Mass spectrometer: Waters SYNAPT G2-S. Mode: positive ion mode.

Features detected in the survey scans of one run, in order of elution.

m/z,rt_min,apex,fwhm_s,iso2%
310.314,12.00,3.5e2,17,-
357.265,12.06,7.8e2,13,-
233.188,12.06,5.7e2,40,-
496.320,12.06,4.9e2,11,-
251.200,12.09,8.5e2,21,-
219.209,12.09,7.6e2,57,-
321.245,12.09,6.0e2,19,-
281.173,12.09,5.4e2,13,-
359.246,12.09,3.1e2,15,-
179.176,12.13,7.6e2,21,-
163.056,12.13,5.9e2,25,-
121.096,12.13,5.7e2,13,-
293.188,12.13,4.9e2,21,-
441.305,12.13,4.5e2,13,-
261.183,12.13,4.4e2,21,-
111.074,12.13,3.5e2,25,-
357.249,12.13,3.4e2,15,-
165.107,12.13,2.9e2,13,-
383.211,12.16,6.7e2,11,-
165.160,12.16,6.0e2,23,-
149.040,12.16,5.4e2,64,-
175.128,12.16,4.3e2,44,-
151.144,12.16,4.0e2,34,-
209.079,12.16,2.9e2,13,-
211.204,12.16,2.6e2,15,-
370.320,12.19,8.9e2,59,-
221.983,12.19,6.8e2,13,-
431.349,12.19,5.7e2,17,-
221.187,12.19,4.9e2,17,-
217.157,12.19,4.9e2,25,-
267.234,12.19,4.7e2,36,-
579.342,12.19,3.9e2,19,-
250.179,12.22,4.6e2,25,-
239.089,12.22,3.4e2,27,-
247.168,12.22,3.0e2,19,-
265.252,12.28,5.7e2,29,-
357.304,12.28,4.0e2,27,-
295.230,12.28,3.3e2,15,-
367.267,12.28,2.5e2,11,-
457.297,12.31,7.4e2,27,-
480.350,12.31,5.8e2,17,-
283.082,12.31,4.0e2,17,-
685.501,12.35,8.2e2,6,-
405.275,12.35,6.6e2,17,-
217.192,12.35,6.5e2,19,-
341.200,12.35,5.0e2,13,-
313.165,12.35,4.4e2,11,-
565.378,12.35,4.2e2,15,-
244.884,12.35,3.7e2,55,-
556.461,12.38,8.6e2,13,-
369.358,12.38,7.9e2,41,-
229.157,12.38,7.2e2,44,-
593.358,12.38,5.5e2,15,-
229.139,12.38,5.4e2,33,-
536.270,12.38,4.9e2,13,-
397.172,12.38,3.1e2,21,-
441.310,12.41,6.3e2,19,-
329.255,12.41,5.0e2,48,-
97.094,12.41,5.0e2,57,-
339.162,12.41,3.8e2,15,-
241.157,12.41,3.8e2,13,-
371.323,12.41,3.7e2,25,-
733.572,12.41,3.2e2,19,-
547.343,12.47,7.1e2,11,-
425.335,12.47,4.5e2,13,-
459.285,12.50,9.2e2,10,-
173.128,12.50,7.4e2,34,-
790.625,12.50,6.8e2,15,-
551.522,12.50,6.1e2,42,-
427.289,12.50,5.4e2,21,-
159.112,12.50,4.9e2,32,-
301.218,12.50,4.5e2,29,-
439.356,12.50,4.4e2,19,-
233.077,12.50,3.5e2,29,-
151.107,12.50,3.1e2,29,-
111.111,12.50,2.6e2,11,-
371.229,12.54,6.7e2,23,-
121.095,12.54,5.9e2,40,-
233.225,12.54,5.7e2,25,-
435.210,12.54,5.5e2,51,-
527.406,12.54,5.3e2,17,-
747.591,12.54,4.8e2,19,-
145.096,12.54,4.0e2,36,-
453.217,12.54,3.4e2,21,-
125.091,12.54,3.1e2,15,-
251.236,12.57,4.5e2,33,-
105.064,12.57,4.2e2,8,-
257.227,12.57,3.3e2,15,-
115.048,12.60,9.3e2,7,-
441.305,12.60,7.0e2,10,-
214.251,12.60,6.0e2,94,-
167.140,12.60,4.4e2,25,-
217.882,12.60,4.3e2,28,-
239.199,12.60,4.2e2,17,-
165.159,12.60,3.4e2,17,-
121.059,12.64,7.8e2,13,-
549.437,12.64,5.6e2,13,-
303.233,12.64,5.4e2,63,-
307.264,12.64,4.7e2,23,-
287.203,12.64,4.2e2,23,-
239.235,12.64,4.2e2,38,-
231.209,12.64,3.7e2,13,-
623.492,12.64,2.9e2,13,-
669.649,12.69,9.1e2,29,-
133.095,12.69,3.4e2,15,-
746.596,12.73,8.3e2,27,-
823.354,12.73,7.7e2,19,-
399.334,12.73,6.7e2,27,-
736.549,12.76,8.1e2,13,-
137.982,12.76,5.6e2,27,-
369.270,12.76,4.1e2,11,-
327.203,12.76,3.3e2,46,-
692.524,12.79,9.2e2,19,-
215.887,12.79,8.8e2,95,-
702.565,12.79,5.6e2,13,-
848.674,12.79,5.5e2,11,-
599.466,12.79,4.9e2,29,-
306.252,12.79,3.9e2,34,-
250.861,12.79,3.8e2,21,-
804.644,12.83,7.1e2,23,-
928.740,12.83,7.0e2,21,-
580.445,12.83,6.0e2,38,-
331.209,12.83,5.5e2,23,-
247.206,12.83,5.2e2,27,-
235.204,12.83,4.8e2,23,-
137.127,12.83,4.5e2,87,-
301.078,12.83,3.7e2,15,-
70.058,12.83,3.5e2,10,-
183.110,12.83,3.0e2,19,-
622.496,12.86,8.9e2,46,-
368.262,12.86,7.9e2,63,-
257.226,12.86,7.8e2,15,-
577.389,12.86,7.6e2,48,-
146.975,12.86,7.5e2,31,-
354.289,12.86,7.3e2,36,-
484.271,12.86,7.3e2,21,-
341.201,12.86,6.6e2,48,-
551.346,12.86,3.4e2,19,-
554.410,12.92,8.9e2,9,-
69.987,12.92,8.3e2,52,-
399.223,12.92,7.7e2,21,-
363.259,12.92,3.9e2,15,-
289.218,12.92,3.7e2,21,-
611.207,12.92,3.3e2,28,-
154.129,12.92,3.2e2,27,-
245.879,12.95,8.9e2,65,-
265.255,12.95,6.4e2,13,-
397.278,12.95,5.4e2,33,-
70.985,12.95,4.8e2,10,-
339.257,12.95,4.7e2,13,-
105.027,12.95,4.4e2,46,-
710.601,12.95,3.9e2,19,-
565.372,12.95,3.7e2,40,-
469.368,12.95,3.0e2,23,-
91.498,12.98,6.9e2,21,-
228.267,12.98,6.9e2,113,-
142.984,12.98,5.9e2,17,-
88.995,12.98,5.8e2,56,-
152.097,12.98,5.4e2,15,-
618.446,12.98,5.2e2,13,-
174.083,12.98,5.0e2,19,-
522.614,12.98,4.2e2,76,-
561.249,12.98,4.1e2,68,-
665.536,12.98,3.2e2,17,-
114.086,12.98,2.9e2,32,-
482.421,13.02,8.3e2,21,-
285.242,13.02,7.8e2,92,-
931.807,13.02,7.0e2,42,-
117.954,13.02,6.9e2,46,-
570.479,13.02,6.8e2,36,-
166.093,13.02,5.2e2,27,-
149.128,13.02,3.4e2,15,-
100.504,13.05,8.5e2,67,-
78.992,13.05,7.6e2,36,-
170.092,13.05,6.7e2,81,-
623.500,13.05,5.6e2,23,-
340.362,13.05,5.3e2,17,-
150.081,13.05,5.1e2,13,-
101.951,13.05,4.9e2,25,-
479.286,13.05,4.9e2,15,-
533.362,13.05,4.5e2,13,-
126.061,13.05,3.7e2,27,-
415.261,13.05,3.1e2,32,-
333.305,13.08,9.2e2,19,-
606.490,13.08,7.3e2,40,-
326.219,13.08,6.3e2,113,-
693.513,13.08,4.9e2,25,-
249.182,13.08,4.1e2,15,-
191.104,13.08,4.0e2,21,-
453.369,13.08,3.8e2,23,-
217.883,13.08,3.8e2,17,-
396.220,13.08,3.7e2,23,-
281.052,13.08,3.6e2,11,-
442.331,13.14,6.0e2,19,-
614.515,13.14,3.9e2,21,-
818.663,13.14,3.5e2,19,-
796.646,13.14,2.8e2,9,-
355.078,13.17,8.7e2,21,-
731.608,13.17,8.1e2,17,-
774.626,13.17,7.3e2,25,-
250.177,13.17,6.4e2,34,-
233.149,13.17,5.9e2,58,-
700.595,13.17,5.9e2,15,-
218.152,13.17,5.7e2,67,-
947.778,13.17,5.3e2,11,-
702.562,13.17,5.2e2,17,-
142.986,13.17,4.5e2,21,-
505.332,13.17,4.4e2,11,-
591.410,13.17,4.3e2,17,-
511.408,13.17,4.2e2,19,-
133.970,13.17,3.5e2,31,-
206.100,13.17,3.5e2,27,-
201.111,13.21,5.2e2,32,-
701.557,13.21,4.3e2,15,-
125.966,13.21,4.1e2,65,-
236.166,13.24,7.9e2,48,-
85.069,13.24,5.7e2,61,-
499.351,13.24,5.4e2,29,-
661.532,13.24,5.1e2,17,-
205.142,13.24,4.5e2,19,-
459.320,13.24,3.9e2,25,-
451.182,13.24,3.4e2,19,-
121.095,13.24,3.3e2,19,-
395.175,13.24,3.3e2,17,-
125.076,13.27,8.6e2,50,-
665.037,13.27,7.9e2,50,-
319.262,13.27,6.3e2,17,-
865.740,13.27,5.6e2,56,-
125.085,13.27,5.1e2,32,-
164.078,13.27,4.6e2,34,-
678.502,13.27,4.5e2,15,-
429.099,13.27,4.1e2,48,-
176.101,13.27,3.8e2,9,-
297.280,13.27,3.8e2,21,-
229.118,13.33,7.1e2,57,-
685.461,13.33,4.7e2,19,-
369.270,13.33,3.9e2,25,-
368.431,13.33,3.0e2,21,-
143.976,13.36,7.9e2,84,-
885.713,13.36,6.9e2,15,-
419.325,13.36,6.6e2,84,-
137.102,13.36,6.5e2,13,-
415.290,13.36,5.8e2,33,-
81.038,13.36,5.7e2,65,-
593.366,13.36,4.6e2,15,-
796.652,13.36,4.0e2,34,-
164.096,13.36,3.8e2,44,-
283.081,13.36,3.8e2,21,-
199.178,13.36,3.1e2,23,-
664.533,13.40,8.7e2,13,-
658.499,13.40,6.7e2,33,-
776.268,13.40,6.7e2,25,-
365.211,13.40,6.2e2,109,-
721.523,13.40,3.8e2,17,-
111.070,13.43,7.2e2,13,-
689.565,13.43,5.7e2,19,-
692.521,13.43,5.4e2,19,-
665.545,13.43,5.4e2,50,-
397.276,13.43,5.1e2,23,-
536.270,13.43,5.1e2,46,-
721.549,13.43,4.9e2,19,-
215.124,13.43,4.8e2,48,-
138.966,13.43,4.6e2,40,-
670.587,13.43,4.4e2,54,-
220.116,13.43,3.2e2,23,-
642.549,13.46,8.1e2,27,-
165.072,13.46,8.0e2,32,-
568.502,13.46,5.7e2,21,-
797.200,13.46,4.4e2,32,-
142.979,13.46,4.3e2,34,-
123.050,13.46,3.6e2,25,-
702.568,13.50,8.5e2,11,-
457.299,13.50,7.4e2,38,-
593.370,13.50,7.4e2,29,-
164.088,13.50,6.1e2,69,-
169.141,13.50,6.0e2,113,-
383.337,13.50,5.3e2,17,-
229.140,13.50,5.1e2,58,-
255.232,13.50,4.8e2,11,-
701.440,13.50,4.6e2,38,-
301.142,13.50,3.9e2,25,-
455.348,13.50,3.7e2,21,-
744.613,13.55,8.9e2,23,-
162.098,13.55,7.9e2,96,-
98.065,13.55,6.7e2,67,-
469.365,13.55,5.0e2,29,-
200.089,13.55,5.0e2,46,-
220.153,13.55,4.8e2,69,-
705.522,13.55,4.0e2,25,-
437.298,13.59,7.1e2,13,-
397.302,13.59,6.3e2,30,-
457.305,13.59,6.0e2,48,-
214.106,13.59,5.9e2,21,-
399.257,13.59,5.4e2,67,-
119.055,13.59,5.2e2,29,-
572.436,13.59,4.6e2,15,-
690.559,13.59,4.5e2,21,-
554.479,13.59,3.5e2,13,-
227.102,13.59,3.5e2,23,-
185.113,13.59,3.3e2,13,-
147.074,13.59,3.0e2,48,-
762.608,13.59,2.9e2,23,-
700.583,13.62,6.8e2,25,-
138.061,13.62,5.2e2,29,-
230.137,13.62,5.1e2,38,-
139.118,13.62,5.0e2,46,-
459.282,13.62,4.3e2,29,-
301.079,13.62,3.8e2,17,-
206.099,13.62,2.9e2,13,-
235.165,13.65,7.4e2,21,-
664.484,13.65,7.3e2,57,-
459.290,13.65,7.2e2,13,-
698.618,13.65,6.0e2,50,-
154.093,13.65,5.2e2,69,-
635.507,13.65,4.3e2,23,-
947.777,13.65,4.2e2,17,-
383.285,13.65,4.0e2,17,-
123.086,13.69,9.1e2,70,-
140.077,13.69,8.6e2,54,-
166.093,13.69,7.9e2,58,-
283.261,13.69,6.9e2,21,-
231.134,13.69,6.6e2,65,-
167.088,13.69,6.3e2,46,-
196.153,13.69,6.0e2,48,-
122.958,13.69,6.0e2,21,-
249.181,13.69,4.4e2,27,-
133.071,13.69,4.2e2,13,-
506.203,13.69,3.4e2,42,-
469.340,13.72,8.4e2,38,-
107.054,13.72,7.7e2,71,-
216.122,13.72,7.6e2,103,-
656.567,13.72,7.1e2,57,-
467.385,13.72,6.4e2,30,-
700.596,13.72,6.1e2,33,-
365.141,13.72,5.0e2,29,-
312.330,13.72,4.6e2,29,-
704.576,13.72,4.5e2,21,-
536.269,13.72,4.3e2,19,-
536.183,13.78,8.9e2,34,-
423.353,13.78,6.8e2,11,-
526.410,13.78,5.6e2,30,-
154.112,13.78,5.5e2,11,-
218.152,13.78,5.3e2,57,-
701.592,13.78,5.3e2,23,-
123.070,13.78,5.3e2,38,-
719.570,13.78,5.1e2,23,-
311.297,13.78,3.7e2,25,-
681.606,13.81,7.9e2,15,-
677.464,13.81,7.7e2,17,-
250.178,13.81,5.6e2,53,-
139.081,13.81,5.6e2,63,-
661.492,13.81,5.5e2,23,-
703.533,13.81,5.3e2,21,-
430.398,13.81,3.7e2,17,-
707.528,13.81,3.0e2,13,-
719.549,13.84,8.6e2,57,-
656.557,13.84,8.5e2,30,-
87.998,13.84,8.3e2,90,-
154.129,13.84,5.8e2,58,-
689.559,13.84,5.5e2,49,-
179.089,13.84,5.1e2,52,-
142.092,13.84,4.9e2,59,-
367.267,13.84,4.5e2,25,-
114.085,13.84,4.3e2,68,-
283.080,13.84,4.0e2,13,-
665.548,13.84,3.8e2,11,-
411.319,13.84,3.8e2,45,-
668.646,13.84,3.8e2,19,-
230.246,13.84,3.8e2,15,-
161.091,13.84,3.6e2,19,-
482.381,13.84,2.6e2,13,-
146.975,13.88,9.0e2,84,-
206.137,13.88,9.0e2,76,-
583.490,13.88,8.6e2,38,-
138.966,13.88,6.6e2,23,-
537.181,13.88,6.5e2,23,-
271.094,13.88,6.1e2,32,-
241.118,13.88,4.7e2,40,-
245.152,13.88,4.1e2,17,-
622.490,13.88,3.6e2,21,-
247.166,13.88,3.4e2,19,-
181.141,13.91,7.8e2,88,-
208.153,13.91,6.8e2,69,-
228.267,13.91,5.9e2,38,-
702.530,13.91,5.4e2,21,-
150.084,13.91,5.3e2,30,-
391.288,13.91,5.0e2,15,-
169.103,13.91,4.9e2,21,-
178.130,13.91,4.3e2,36,-
126.060,13.91,4.0e2,52,-
467.237,13.91,3.9e2,15,-
731.554,13.91,3.8e2,21,-
150.061,13.91,3.7e2,15,-
123.061,13.97,8.9e2,54,-
120.050,13.97,8.4e2,70,-
664.553,13.97,8.3e2,17,-
83.054,13.97,8.2e2,29,-
108.050,13.97,7.9e2,25,-
129.049,13.97,7.4e2,9,-
193.105,13.97,7.3e2,80,-
